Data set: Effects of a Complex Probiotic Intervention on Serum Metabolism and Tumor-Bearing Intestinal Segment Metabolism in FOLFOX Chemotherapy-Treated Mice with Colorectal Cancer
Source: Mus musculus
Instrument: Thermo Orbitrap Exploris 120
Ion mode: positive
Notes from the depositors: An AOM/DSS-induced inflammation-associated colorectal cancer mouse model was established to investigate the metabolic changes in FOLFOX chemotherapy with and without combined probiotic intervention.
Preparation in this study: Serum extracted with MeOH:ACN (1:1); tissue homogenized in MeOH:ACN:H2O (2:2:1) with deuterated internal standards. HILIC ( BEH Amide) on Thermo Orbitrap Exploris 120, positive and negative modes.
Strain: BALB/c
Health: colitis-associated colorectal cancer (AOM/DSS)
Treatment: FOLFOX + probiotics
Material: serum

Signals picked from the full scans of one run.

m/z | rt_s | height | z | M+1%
119.118 | 187 | 1.1e5 | - | -
168.077 | 187 | 1.0e5 | - | -
266.054 | 187 | 8.0e4 | - | -
123.055 | 187 | 7.8e4 | - | -
193.962 | 187 | 7.7e4 | - | -
162.076 | 187 | 7.5e4 | - | -
135.121 | 187 | 6.8e4 | - | -
139.123 | 187 | 6.0e4 | - | -
231.918 | 187 | 4.8e4 | - | -
182.032 | 187 | 4.4e4 | - | -
87.067 | 187 | 4.4e4 | - | -
95.060 | 187 | 1.2e5 | - | -
310.176 | 187 | 1.0e5 | - | -
125.071 | 187 | 1.0e5 | - | -
166.051 | 187 | 7.5e4 | - | -
139.098 | 187 | 6.1e4 | - | -
184.045 | 187 | 6.1e4 | - | -
160.097 | 187 | 6.0e4 | - | -
146.165 | 187 | 5.3e4 | - | -
111.055 | 188 | 1.6e6 | 1 | 6
83.060 | 188 | 6.5e5 | - | -
97.076 | 188 | 2.8e5 | - | -
89.071 | 188 | 1.6e5 | - | -
200.997 | 188 | 1.3e5 | - | -
126.055 | 188 | 1.2e5 | - | -
167.048 | 188 | 1.0e5 | - | -
225.207 | 188 | 9.9e4 | - | -
129.066 | 188 | 9.8e4 | - | -
100.039 | 188 | 8.8e4 | - | -
100.076 | 188 | 7.9e4 | - | -
266.152 | 188 | 7.6e4 | - | -
257.124 | 188 | 7.3e4 | - | -
142.086 | 188 | 6.8e4 | - | -
85.076 | 188 | 6.7e4 | - | -
169.061 | 188 | 6.0e4 | - | -
175.985 | 188 | 5.9e4 | - | -
213.123 | 188 | 5.6e4 | - | -
215.139 | 188 | 5.5e4 | - | -
152.022 | 188 | 5.3e4 | - | -
120.081 | 188 | 5.2e4 | - | -
332.162 | 188 | 4.9e4 | - | -
110.060 | 188 | 4.5e4 | - | -
74.096 | 189 | 8.3e5 | 1 | 4
127.098 | 189 | 4.6e5 | 1 | 6
131.118 | 189 | 2.4e5 | - | -
110.071 | 189 | 2.0e5 | - | -
114.091 | 189 | 1.7e5 | - | -
197.140 | 189 | 1.5e5 | - | -
202.119 | 189 | 1.3e5 | - | -
89.035 | 189 | 1.2e5 | - | -
228.160 | 189 | 9.8e4 | - | -
130.159 | 189 | 9.4e4 | - | -
445.184 | 189 | 9.2e4 | - | -
228.098 | 189 | 9.1e4 | - | -
205.086 | 189 | 8.4e4 | - | -
116.986 | 189 | 8.3e4 | - | -
97.040 | 189 | 8.3e4 | - | -
156.077 | 189 | 6.7e4 | - | -
145.108 | 189 | 6.0e4 | - | -
180.102 | 189 | 5.8e4 | - | -
128.082 | 189 | 5.2e4 | - | -
176.983 | 189 | 4.6e4 | - | -
170.096 | 189 | 4.5e4 | - | -
162.113 | 190 | 7.0e5 | - | -
147.048 | 190 | 4.1e5 | - | -
99.092 | 190 | 1.4e5 | - | -
451.211 | 190 | 1.0e5 | - | -
87.055 | 190 | 9.0e4 | - | -
199.180 | 190 | 8.9e4 | - | -
227.139 | 190 | 6.5e4 | - | -
786.601 | 190 | 6.2e4 | 1 | 69
482.405 | 190 | 6.0e4 | - | -
208.156 | 190 | 5.7e4 | - | -
158.154 | 190 | 5.7e4 | - | -
658.510 | 190 | 5.3e4 | - | -
139.988 | 190 | 4.9e4 | - | -
90.055 | 191 | 1.7e6 | - | -
171.017 | 191 | 7.5e5 | - | -
155.043 | 191 | 4.4e5 | - | -
274.274 | 191 | 3.8e5 | 1 | 19
164.074 | 191 | 3.8e5 | 1 | 12
375.099 | 191 | 3.6e5 | 1 | 13
175.071 | 191 | 3.4e5 | - | -
158.045 | 191 | 2.6e5 | - | -
213.027 | 191 | 1.4e5 | - | -
446.136 | 191 | 1.4e5 | - | -
402.098 | 191 | 1.4e5 | - | -
281.090 | 191 | 1.2e5 | - | -
85.029 | 191 | 1.1e5 | - | -
758.570 | 191 | 1.0e5 | 1 | 47
184.072 | 191 | 9.7e4 | - | -
304.061 | 191 | 8.5e4 | - | -
610.184 | 191 | 8.5e4 | 1 | 57
245.150 | 191 | 8.1e4 | - | -
496.340 | 191 | 7.8e4 | - | -
526.431 | 191 | 7.3e4 | 1 | 30
570.458 | 191 | 7.2e4 | - | -
290.269 | 191 | 7.1e4 | - | -
72.044 | 191 | 7.0e4 | - | -
614.484 | 191 | 7.0e4 | 1 | 33
173.071 | 191 | 6.6e4 | - | -
540.447 | 191 | 6.5e4 | - | -
338.342 | 191 | 6.3e4 | - | -
584.473 | 191 | 6.1e4 | - | -
202.180 | 191 | 6.1e4 | - | -
506.278 | 191 | 6.0e4 | - | -
628.500 | 191 | 6.0e4 | - | -
288.253 | 191 | 5.6e4 | - | -
760.583 | 191 | 5.6e4 | 1 | 43
686.202 | 191 | 5.6e4 | - | -
380.087 | 191 | 5.0e4 | - | -
344.228 | 191 | 4.8e4 | - | -
806.570 | 191 | 4.8e4 | - | -
432.280 | 191 | 4.7e4 | - | -
524.371 | 191 | 4.4e4 | - | -
438.379 | 191 | 4.4e4 | - | -
190.098 | 191 | 4.3e4 | - | -
263.175 | 191 | 4.3e4 | - | -
496.421 | 191 | 4.3e4 | - | -
282.147 | 191 | 4.2e4 | - | -
342.131 | 191 | 4.2e4 | - | -
294.038 | 191 | 6.0e5 | - | -
76.075 | 191 | 4.9e5 | - | -
101.071 | 191 | 4.4e5 | 1 | 5
108.056 | 191 | 1.7e5 | - | -
144.066 | 191 | 1.5e5 | - | -
246.134 | 191 | 1.1e5 | - | -
106.086 | 191 | 1.1e5 | - | -
179.118 | 191 | 9.6e4 | - | -
158.973 | 191 | 9.4e4 | - | -
99.055 | 191 | 8.2e4 | - | -
279.093 | 191 | 7.9e4 | - | -
216.134 | 191 | 7.8e4 | - | -
86.060 | 191 | 7.2e4 | - | -
307.044 | 191 | 7.2e4 | - | -
157.097 | 191 | 7.1e4 | - | -
100.112 | 191 | 6.8e4 | - | -
217.118 | 191 | 6.4e4 | - | -
233.915 | 191 | 5.9e4 | - | -
195.123 | 191 | 5.4e4 | - | -
388.254 | 191 | 5.4e4 | - | -
391.284 | 191 | 4.9e4 | - | -
163.050 | 191 | 4.9e4 | - | -
276.196 | 191 | 4.8e4 | - | -
111.066 | 191 | 4.8e4 | - | -
112.062 | 191 | 4.7e4 | - | -
235.913 | 191 | 4.5e4 | - | -
113.107 | 191 | 4.4e4 | - | -
177.066 | 191 | 4.3e4 | - | -
239.114 | 191 | 4.2e4 | - | -
256.082 | 192 | 2.7e6 | 1 | 12
204.134 | 192 | 1.5e6 | 1 | 8
124.039 | 192 | 8.4e5 | - | -
130.098 | 192 | 8.1e5 | 1 | 5
127.050 | 192 | 4.2e5 | - | -
144.982 | 192 | 4.2e5 | - | -
112.087 | 192 | 2.0e5 | - | -
146.980 | 192 | 1.9e5 | - | -
153.088 | 192 | 1.7e5 | - | -
75.055 | 192 | 1.6e5 | - | -
175.119 | 192 | 1.3e5 | - | -
200.176 | 192 | 1.2e5 | - | -
114.055 | 192 | 1.2e5 | - | -
157.083 | 192 | 1.1e5 | - | -
111.092 | 192 | 1.1e5 | - | -
213.087 | 192 | 1.1e5 | - | -
140.118 | 192 | 1.0e5 | - | -
139.061 | 192 | 1.0e5 | - | -
152.071 | 192 | 9.8e4 | - | -
116.082 | 192 | 9.0e4 | - | -
81.045 | 192 | 8.2e4 | - | -
136.062 | 192 | 8.2e4 | - | -
228.196 | 192 | 7.0e4 | - | -
125.107 | 192 | 6.9e4 | - | -
154.061 | 192 | 6.6e4 | - | -
165.066 | 192 | 6.2e4 | - | -
269.053 | 192 | 6.2e4 | - | -
177.087 | 192 | 6.1e4 | - | -
137.107 | 192 | 6.1e4 | - | -
231.098 | 192 | 5.2e4 | - | -
148.097 | 192 | 5.0e4 | - | -
118.069 | 192 | 4.9e4 | - | -
170.129 | 192 | 4.7e4 | - | -
147.076 | 192 | 4.5e4 | - | -
117.102 | 192 | 4.4e4 | - | -
157.061 | 192 | 4.4e4 | - | -
337.143 | 192 | 4.2e4 | - | -
190.107 | 193 | 2.5e6 | - | -
84.126 | 193 | 2.2e6 | 1 | 2
402.158 | 193 | 2.0e5 | - | -
122.081 | 193 | 1.0e5 | - | -
161.092 | 193 | 8.5e4 | - | -
214.144 | 193 | 8.1e4 | - | -
280.162 | 193 | 5.7e4 | - | -
282.222 | 193 | 4.7e4 | - | -
159.194 | 194 | 2.3e6 | - | -
143.081 | 194 | 1.4e6 | 1 | 7
114.032 | 194 | 1.1e5 | - | -
181.037 | 194 | 7.4e4 | - | -
372.238 | 194 | 7.3e4 | - | -
227.163 | 194 | 5.5e4 | - | -
283.175 | 194 | 4.5e4 | - | -
102.128 | 194 | 4.2e4 | - | -
167.244 | 195 | 6.4e5 | - | -
83.120 | 195 | 3.5e5 | - | -
123.088 | 195 | 1.7e5 | - | -
87.136 | 195 | 1.0e5 | - | -
188.081 | 195 | 7.4e4 | - | -
685.204 | 195 | 6.7e4 | - | -
88.022 | 195 | 6.4e4 | - | -
166.086 | 196 | 6.4e5 | - | -
196.097 | 196 | 4.8e5 | - | -
117.066 | 196 | 3.8e5 | - | -
146.081 | 196 | 3.8e5 | - | -
126.103 | 196 | 2.6e6 | - | -
176.128 | 196 | 1.6e6 | - | -
144.927 | 196 | 6.4e5 | - | -
107.114 | 197 | 1.6e6 | - | -
284.972 | 198 | 9.1e5 | - | -
705.955 | 198 | 7.7e5 | - | -
744.978 | 198 | 2.5e6 | - | -
580.972 | 198 | 2.0e6 | - | -
1165.973 | 198 | 2.0e6 | 2 | 72
1137.454 | 198 | 8.6e5 | - | -
704.478 | 198 | 8.3e5 | - | -
299.009 | 198 | 8.2e5 | - | -
623.952 | 198 | 7.5e5 | - | -
228.022 | 198 | 5.9e5 | - | -
530.981 | 198 | 5.6e5 | - | -
599.986 | 198 | 5.2e5 | - | -
666.986 | 199 | 1.4e6 | - | -
830.992 | 199 | 1.3e6 | - | -
625.985 | 199 | 1.2e6 | - | -
748.990 | 199 | 1.1e6 | - | -
789.992 | 199 | 1.1e6 | - | -
664.998 | 199 | 1.1e6 | - | -
829.004 | 199 | 9.3e5 | - | -
543.982 | 199 | 8.8e5 | - | -
747.001 | 199 | 8.6e5 | - | -
135.003 | 199 | 6.5e5 | - | -
1130.534 | 200 | 3.1e6 | - | -
1142.515 | 200 | 3.1e6 | - | -
1171.536 | 200 | 2.7e6 | 2 | 122
1183.014 | 200 | 2.6e6 | - | -
111.892 | 200 | 2.3e6 | - | -
72.222 | 200 | 1.9e6 | - | -
1154.494 | 200 | 1.9e6 | - | -
75.558 | 200 | 1.8e6 | - | -
1183.517 | 200 | 1.7e6 | - | -
76.777 | 200 | 1.5e6 | - | -
84.669 | 200 | 1.4e6 | - | -
81.333 | 200 | 1.4e6 | - | -
85.889 | 200 | 1.2e6 | - | -
89.114 | 200 | 1.2e6 | - | -
707.988 | 200 | 1.1e6 | - | -
93.781 | 200 | 1.1e6 | - | -
597.512 | 200 | 1.1e6 | - | -
254.983 | 200 | 1.0e6 | - | -
80.002 | 200 | 1.0e6 | - | -
90.445 | 200 | 1.0e6 | - | -
121.004 | 200 | 9.7e5 | - | -
500.991 | 200 | 9.4e5 | - | -
95.000 | 200 | 9.0e5 | - | -
99.556 | 200 | 6.9e5 | - | -
102.892 | 200 | 6.6e5 | - | -
72.277 | 200 | 5.5e5 | - | -
96.332 | 200 | 2.1e6 | - | -
105.443 | 200 | 1.2e6 | - | -
584.982 | 200 | 1.2e6 | - | -
582.995 | 200 | 1.1e6 | - | -
554.999 | 200 | 8.7e5 | - | -
418.988 | 200 | 8.2e5 | - | -
82.664 | 200 | 8.2e5 | - | -
91.776 | 200 | 6.3e5 | - | -
87.332 | 200 | 5.9e5 | - | -
78.220 | 200 | 5.5e5 | - | -
1124.969 | 201 | 2.9e6 | 1 | 31
516.986 | 201 | 2.5e6 | - | -
1043.469 | 201 | 2.1e6 | 2 | 63
1125.473 | 201 | 1.7e6 | - | -
1194.995 | 201 | 1.3e6 | - | -
73.553 | 201 | 8.2e5 | - | -
301.141 | 201 | 5.3e5 | - | -
1002.467 | 202 | 2.9e6 | - | -
742.967 | 202 | 2.9e6 | - | -
144.985 | 202 | 2.8e6 | - | -
1095.949 | 202 | 2.4e6 | - | -
932.445 | 202 | 2.0e6 | - | -
1177.953 | 202 | 1.8e6 | - | -
1014.447 | 202 | 1.7e6 | - | -
906.974 | 202 | 1.1e6 | - | -
1137.955 | 202 | 1.1e6 | - | -
469.447 | 202 | 8.3e5 | - | -
271.973 | 202 | 4.5e5 | - | -
727.438 | 202 | 3.1e6 | 2 | 114
768.439 | 202 | 2.9e6 | - | -
1078.910 | 202 | 2.9e6 | - | -
1025.926 | 202 | 2.9e6 | - | -
633.454 | 202 | 2.8e6 | 2 | 48
540.948 | 202 | 2.8e6 | - | -
1066.928 | 202 | 2.8e6 | - | -
955.904 | 202 | 2.7e6 | 1 | 19
592.452 | 202 | 2.7e6 | 2 | 44
686.436 | 202 | 2.6e6 | 2 | 52
551.451 | 202 | 2.6e6 | 2 | 38
984.926 | 202 | 2.5e6 | - | -
510.449 | 202 | 2.5e6 | - | -
850.442 | 202 | 2.3e6 | - | -
809.441 | 202 | 2.3e6 | - | -
1107.931 | 202 | 2.2e6 | - | -
645.434 | 202 | 2.0e6 | - | -
604.432 | 202 | 1.8e6 | 2 | 45
1160.913 | 202 | 1.8e6 | - | -
739.418 | 202 | 1.8e6 | 2 | 53
974.923 | 202 | 1.8e6 | - | -
780.420 | 202 | 1.7e6 | - | -
862.423 | 202 | 1.7e6 | - | -
563.431 | 202 | 1.5e6 | - | -
766.929 | 202 | 1.4e6 | - | -
903.423 | 202 | 1.4e6 | - | -
868.959 | 202 | 1.4e6 | - | -
824.971 | 202 | 1.4e6 | - | -
944.426 | 202 | 1.3e6 | - | -
1026.429 | 202 | 1.2e6 | - | -
71.660 | 202 | 1.1e6 | - | -
892.919 | 202 | 1.1e6 | - | -
80.771 | 202 | 1.0e6 | - | -
89.883 | 202 | 9.4e5 | - | -
1056.931 | 202 | 4.7e5 | - | -
728.912 | 203 | 3.1e6 | 1 | 16
627.892 | 203 | 2.9e6 | - | -
646.911 | 203 | 2.8e6 | - | -
684.925 | 203 | 2.6e6 | - | -
885.882 | 203 | 2.0e6 | - | -
698.416 | 203 | 2.0e6 | - | -
926.884 | 203 | 2.0e6 | - | -
774.858 | 203 | 1.9e6 | - | -
856.861 | 203 | 1.8e6 | - | -
598.871 | 203 | 1.8e6 | - | -
721.876 | 203 | 1.6e6 | - | -
680.874 | 203 | 1.6e6 | - | -
639.873 | 203 | 1.5e6 | - | -
815.859 | 203 | 1.4e6 | - | -
522.430 | 203 | 1.3e6 | - | -
938.864 | 203 | 1.3e6 | - | -
657.415 | 203 | 1.3e6 | - | -
870.939 | 203 | 1.2e6 | - | -
616.413 | 203 | 9.6e5 | - | -
952.941 | 203 | 9.1e5 | - | -
481.428 | 203 | 8.8e5 | - | -
788.934 | 203 | 8.6e5 | - | -
976.904 | 203 | 8.6e5 | - | -
894.900 | 203 | 8.2e5 | - | -
575.412 | 203 | 7.9e5 | - | -
518.966 | 203 | 7.0e5 | - | -
872.921 | 203 | 6.9e5 | - | -
916.881 | 203 | 6.2e5 | - | -
459.921 | 203 | 5.7e5 | - | -
692.855 | 204 | 2.2e6 | - | -
545.889 | 204 | 2.1e6 | - | -
610.852 | 204 | 1.9e6 | - | -
458.945 | 204 | 1.6e6 | - | -
557.870 | 204 | 1.6e6 | - | -
463.886 | 204 | 1.6e6 | - | -
210.956 | 204 | 1.4e6 | - | -
451.906 | 204 | 1.3e6 | - | -
462.030 | 204 | 1.3e6 | - | -
663.834 | 204 | 1.2e6 | - | -
516.869 | 204 | 1.2e6 | - | -
624.929 | 204 | 1.2e6 | - | -
730.893 | 204 | 1.1e6 | - | -
827.840 | 204 | 1.1e6 | - | -
626.883 | 204 | 1.1e6 | - | -
733.856 | 204 | 1.1e6 | - | -
564.909 | 204 | 1.0e6 | - | -
706.931 | 204 | 1.0e6 | - | -
812.894 | 204 | 9.9e5 | - | -
752.875 | 204 | 9.3e5 | - | -
648.891 | 204 | 9.0e5 | - | -
376.942 | 204 | 8.8e5 | - | -
569.850 | 204 | 8.8e5 | - | -
652.845 | 204 | 8.3e5 | - | -
734.850 | 204 | 8.1e5 | - | -
475.867 | 204 | 7.9e5 | - | -
664.824 | 204 | 7.2e5 | - | -
670.872 | 204 | 7.1e5 | - | -
542.927 | 204 | 7.0e5 | - | -
708.883 | 204 | 6.5e5 | - | -
460.924 | 204 | 6.2e5 | - | -
482.906 | 204 | 6.0e5 | - | -
776.838 | 204 | 5.7e5 | - | -
581.832 | 204 | 5.6e5 | - | -
344.984 | 204 | 5.1e5 | - | -
422.050 | 204 | 2.2e6 | - | -
446.011 | 204 | 2.1e6 | - | -
528.014 | 204 | 1.5e6 | - | -
321.986 | 204 | 1.4e6 | - | -
544.881 | 204 | 1.3e6 | - | -
216.022 | 204 | 1.1e6 | - | -
633.979 | 204 | 8.7e5 | - | -
